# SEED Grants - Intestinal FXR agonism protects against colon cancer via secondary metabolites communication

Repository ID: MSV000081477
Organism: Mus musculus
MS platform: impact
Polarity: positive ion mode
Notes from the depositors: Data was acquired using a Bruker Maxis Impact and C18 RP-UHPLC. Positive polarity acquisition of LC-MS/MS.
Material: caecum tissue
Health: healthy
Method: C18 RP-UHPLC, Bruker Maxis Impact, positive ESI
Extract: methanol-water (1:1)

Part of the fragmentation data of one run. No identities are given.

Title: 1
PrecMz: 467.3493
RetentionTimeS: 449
mzs: [95.088,102.092,120.067,121.097,136.075,151.079,182.078,189.162,203.135,294.318,311.295,312.295,328.318,368.353]
intensities: [0.107,0.199,0.114,0.120,0.139,0.170,0.121,0.136,0.132,0.154,0.560,0.120,0.120,1.000]

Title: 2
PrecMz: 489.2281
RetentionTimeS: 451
mzs: [81.074,105.071,106.074,115.965,119.049,157.078,167.017,193.088,197.117,213.090,247.196,249.112,341.185,487.370]
intensities: [0.055,1.000,0.102,0.059,0.136,0.052,0.111,0.060,0.076,0.053,0.054,0.171,0.111,0.077]

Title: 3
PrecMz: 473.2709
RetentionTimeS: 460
mzs: [97.013,107.050,121.029,133.062,139.021,167.016,168.016,185.094,209.135,335.204,349.223,361.220,455.259,456.258]
intensities: [0.087,0.229,0.169,0.077,0.274,1.000,0.103,0.053,0.268,0.052,0.069,0.050,0.054,0.045]

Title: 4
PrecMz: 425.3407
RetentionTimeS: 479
mzs: [103.055,107.055,109.100,120.081,149.013,149.057,156.977,161.132,166.086,174.992,191.000,199.003,201.162,407.330]
intensities: [0.115,0.031,0.048,1.000,0.037,0.029,0.046,0.043,0.399,0.037,0.034,0.039,0.035,0.042]

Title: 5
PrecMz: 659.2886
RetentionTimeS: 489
mzs: [138.052,158.109,173.009,194.136,233.020,237.163,295.231,331.264,345.211,351.224,478.854,569.297,657.455,659.288]
intensities: [0.081,0.090,0.074,0.085,0.077,0.074,0.093,0.077,0.077,0.302,0.091,0.078,0.174,1.000]

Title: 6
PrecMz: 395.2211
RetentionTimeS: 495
mzs: [116.984,131.002,145.015,148.962,158.994,170.996,173.010,174.989,177.004,185.009,189.005,191.000,203.022,367.200]
intensities: [0.265,0.292,0.252,0.337,0.304,0.361,0.271,1.000,0.413,0.324,0.851,0.318,0.257,0.236]

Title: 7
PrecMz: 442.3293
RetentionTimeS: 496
mzs: [86.101,149.093,149.132,151.076,154.087,165.091,173.130,177.096,177.133,191.114,231.130,329.247,440.310,442.329]
intensities: [0.092,0.080,0.100,0.255,0.130,0.129,0.105,0.137,0.094,0.125,0.100,0.109,0.138,1.000]

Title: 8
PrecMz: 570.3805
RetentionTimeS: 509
mzs: [143.078,147.113,189.011,196.110,197.119,198.126,199.131,210.124,211.033,211.133,212.133,526.415,555.373,570.381]
intensities: [0.037,0.034,0.047,0.079,0.454,0.094,0.047,0.082,0.035,1.000,0.109,0.042,0.037,0.299]

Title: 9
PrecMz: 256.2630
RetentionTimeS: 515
mzs: [83.050,85.086,115.965,133.974,148.958,149.137,192.875,210.885,228.891,229.904,232.870,238.256,246.904,256.265]
intensities: [0.082,0.086,0.514,0.233,0.096,0.086,0.100,0.117,0.140,0.099,0.085,0.085,0.113,1.000]

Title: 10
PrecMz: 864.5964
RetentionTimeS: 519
mzs: [137.135,207.004,286.069,292.299,293.305,310.310,311.312,313.273,357.277,444.346,516.303,534.317,535.318,864.591]
intensities: [0.056,0.086,0.249,0.611,0.151,0.158,0.053,0.174,0.085,0.063,0.073,1.000,0.208,0.160]

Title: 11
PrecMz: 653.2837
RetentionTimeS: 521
mzs: [147.114,329.094,353.007,409.065,534.528,535.521,541.156,542.169,552.535,553.542,597.220,598.233,599.224,653.285]
intensities: [0.146,0.313,0.124,0.645,0.139,0.139,1.000,0.123,0.541,0.188,0.852,0.330,0.132,0.598]

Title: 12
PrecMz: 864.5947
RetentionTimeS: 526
mzs: [211.131,229.055,286.067,292.300,293.312,310.309,311.311,313.278,390.275,516.308,534.318,535.320,706.439,802.380]
intensities: [0.095,0.070,0.100,0.627,0.120,0.190,0.074,0.109,0.160,0.140,1.000,0.344,0.070,0.069]

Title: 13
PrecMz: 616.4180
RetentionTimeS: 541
mzs: [129.074,131.089,219.146,233.143,233.192,243.971,246.097,264.271,269.950,292.234,331.143,332.149,346.209,616.418]
intensities: [0.027,0.025,0.032,0.025,0.023,0.035,0.029,0.022,0.023,0.022,0.027,0.022,0.026,1.000]

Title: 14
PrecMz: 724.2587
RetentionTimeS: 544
mzs: [101.072,627.169,667.203,669.208,683.232,684.239,685.230,686.238]
intensities: [0.052,0.024,0.097,0.024,1.000,0.270,0.456,0.130]

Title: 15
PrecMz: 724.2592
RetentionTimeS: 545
mzs: [101.073,415.110,582.540,605.279,667.206,668.214,669.214,683.232,684.233,685.231,686.237]
intensities: [0.028,0.026,0.022,0.022,0.066,0.030,0.031,1.000,0.309,0.422,0.077]

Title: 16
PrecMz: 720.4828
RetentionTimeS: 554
mzs: [183.102,184.073,185.077,207.139,242.039,265.285,270.289,322.821,369.966,441.198,447.343,448.344,538.515,702.468]
intensities: [0.185,1.000,0.067,0.057,0.057,0.069,0.061,0.059,0.059,0.065,0.079,0.057,0.154,0.091]

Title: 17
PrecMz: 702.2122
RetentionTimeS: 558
mzs: [184.074,223.063,225.045,285.011,299.063,300.061,303.020,341.017,355.069,356.071,357.066,359.028,371.100,429.088]
intensities: [0.675,0.403,0.236,0.314,0.646,0.153,0.184,0.165,1.000,0.345,0.200,0.736,0.170,0.223]

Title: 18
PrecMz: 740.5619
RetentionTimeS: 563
mzs: [132.987,175.078,175.146,183.103,184.072,186.006,190.899,316.124,323.934,355.202,578.528,579.512,737.080,740.569]
intensities: [0.033,0.046,0.035,0.028,0.034,0.029,0.032,0.030,0.030,0.032,0.041,0.055,0.038,1.000]

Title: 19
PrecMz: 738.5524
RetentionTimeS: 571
mzs: [99.064,146.980,160.951,191.135,211.132,240.151,249.139,283.275,308.298,356.274,366.955,459.339,487.015,738.550]
intensities: [0.031,0.027,0.031,0.027,0.044,0.031,0.027,0.032,0.031,0.035,0.029,0.030,0.029,1.000]

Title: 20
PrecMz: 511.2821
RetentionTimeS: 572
mzs: [135.111,142.939,144.932,161.066,164.076,168.915,215.130,297.076,337.140,366.691,376.748,381.321,453.763,476.351]
intensities: [0.051,1.000,0.063,0.051,0.067,0.055,0.060,0.068,0.056,0.069,0.051,0.060,0.058,0.051]

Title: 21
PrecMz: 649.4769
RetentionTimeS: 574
mzs: [103.041,109.102,142.936,147.071,158.114,205.044,264.842,407.246,417.273,493.321,493.694,562.447,631.461,649.481]
intensities: [0.068,0.064,0.113,0.076,0.063,0.065,0.193,0.151,0.064,0.070,0.064,0.195,0.066,1.000]

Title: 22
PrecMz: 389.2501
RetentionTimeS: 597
mzs: [135.079,162.047,184.139,184.893,189.102,215.122,274.022,387.238,387.269,389.248]
intensities: [0.061,0.061,0.054,0.060,0.054,0.053,0.064,0.223,0.213,1.000]

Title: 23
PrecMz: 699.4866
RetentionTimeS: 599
mzs: [190.901,251.235,286.216,287.195,355.071,369.255,427.250,428.255,457.268,471.340,554.434,669.475,670.475,699.486]
intensities: [0.082,0.088,0.143,0.144,0.116,0.094,0.197,0.148,0.140,0.100,0.082,0.890,0.233,1.000]

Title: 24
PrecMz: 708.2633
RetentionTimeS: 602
mzs: [335.069,578.511,651.198,653.199,667.236,667.732,668.241,668.737,669.234,670.238,671.217,685.239,686.248,708.266]
intensities: [0.042,0.049,0.092,0.038,1.000,0.044,0.326,0.055,0.474,0.117,0.050,0.087,0.046,0.059]

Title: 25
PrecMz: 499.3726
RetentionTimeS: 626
mzs: [133.023,148.987,186.101,193.937,208.890,211.133,217.107,224.079,270.123,411.322,412.321,496.831,497.349,499.372]
intensities: [1.000,0.052,0.061,0.054,0.043,0.042,0.047,0.048,0.045,0.174,0.063,0.072,0.049,0.926]

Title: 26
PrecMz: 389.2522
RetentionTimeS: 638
mzs: [96.921,150.087,193.013,197.118,213.112,217.011,303.156,303.191,330.214,333.171,387.230,387.279,389.251]
intensities: [0.072,0.072,0.085,0.074,0.085,0.080,0.058,0.072,0.060,0.054,0.405,0.140,1.000]

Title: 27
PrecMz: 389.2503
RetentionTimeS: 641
mzs: [133.977,135.966,161.020,186.894,215.029,267.041,273.171,288.164,307.984,387.189,387.233,387.263,389.252]
intensities: [0.057,0.051,0.044,0.047,0.063,0.047,0.073,0.054,0.048,0.092,0.200,0.187,1.000]

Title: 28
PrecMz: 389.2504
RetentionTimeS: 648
mzs: [257.162,329.200,332.165,350.185,387.231,387.273,387.309,389.251]
intensities: [0.051,0.070,0.059,0.051,0.381,0.146,0.064,1.000]

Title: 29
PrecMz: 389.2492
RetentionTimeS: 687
mzs: [90.974,109.102,169.089,176.063,179.095,262.118,333.169,334.172,387.189,387.234,387.274,389.250]
intensities: [0.045,0.052,0.046,0.062,0.047,0.058,0.046,0.048,0.064,0.199,0.068,1.000]

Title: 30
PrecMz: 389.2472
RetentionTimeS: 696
mzs: [140.066,148.923,161.025,167.059,176.064,329.203,333.194,344.224,387.231,387.275,389.250]
intensities: [0.047,0.054,0.055,0.053,0.057,0.060,0.051,0.064,0.284,0.113,1.000]

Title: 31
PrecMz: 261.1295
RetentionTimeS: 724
mzs: [109.075,124.119,132.057,145.064,145.103,159.103,160.076,161.114,162.087,189.092,198.101,221.165,233.115,261.130]
intensities: [0.045,0.049,0.044,0.044,0.060,0.049,0.050,0.049,0.056,0.118,0.061,0.044,0.047,1.000]

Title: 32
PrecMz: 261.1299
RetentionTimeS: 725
mzs: [103.057,146.057,146.078,147.070,148.112,160.102,162.131,175.109,185.091,187.111,191.123,201.103,220.173,261.131]
intensities: [0.049,0.047,0.044,0.036,0.047,0.036,0.036,0.036,0.043,0.039,0.045,0.060,0.042,1.000]

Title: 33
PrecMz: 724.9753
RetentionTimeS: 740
mzs: [582.013,602.016,619.956,637.949,681.952,683.952,684.940,685.946,701.963,702.962,703.962,704.967,711.958,713.963]
intensities: [0.085,0.110,0.026,0.028,0.132,0.184,0.026,0.073,1.000,0.154,0.407,0.059,0.169,0.051]

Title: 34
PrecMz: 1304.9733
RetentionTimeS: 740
mzs: [138.055,582.010,681.951,683.952,684.958,685.951,701.961,702.967,703.958,704.971,711.959,713.952,1304.969]
intensities: [0.021,0.021,0.020,0.240,0.022,0.078,1.000,0.119,0.424,0.056,0.102,0.048,0.196]

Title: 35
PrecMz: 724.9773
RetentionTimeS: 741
mzs: [582.017,602.023,637.950,663.941,681.952,683.954,685.950,701.961,702.963,703.960,704.958,711.955,713.952,724.978]
intensities: [0.078,0.085,0.060,0.054,0.118,0.245,0.078,1.000,0.158,0.419,0.066,0.143,0.062,0.061]

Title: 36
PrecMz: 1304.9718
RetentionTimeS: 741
mzs: [683.954,685.949,701.961,702.975,703.962,704.961,711.955,713.951,1304.977]
intensities: [0.138,0.098,1.000,0.079,0.374,0.043,0.106,0.026,0.204]

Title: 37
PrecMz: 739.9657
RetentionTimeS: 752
mzs: [540.004,598.010,602.018,622.032,675.968,677.967,678.963,693.993,695.970,696.975,701.980,721.951,722.956,739.976]
intensities: [0.357,0.144,0.353,0.188,0.176,1.000,0.141,0.114,0.774,0.221,0.157,0.738,0.222,0.487]
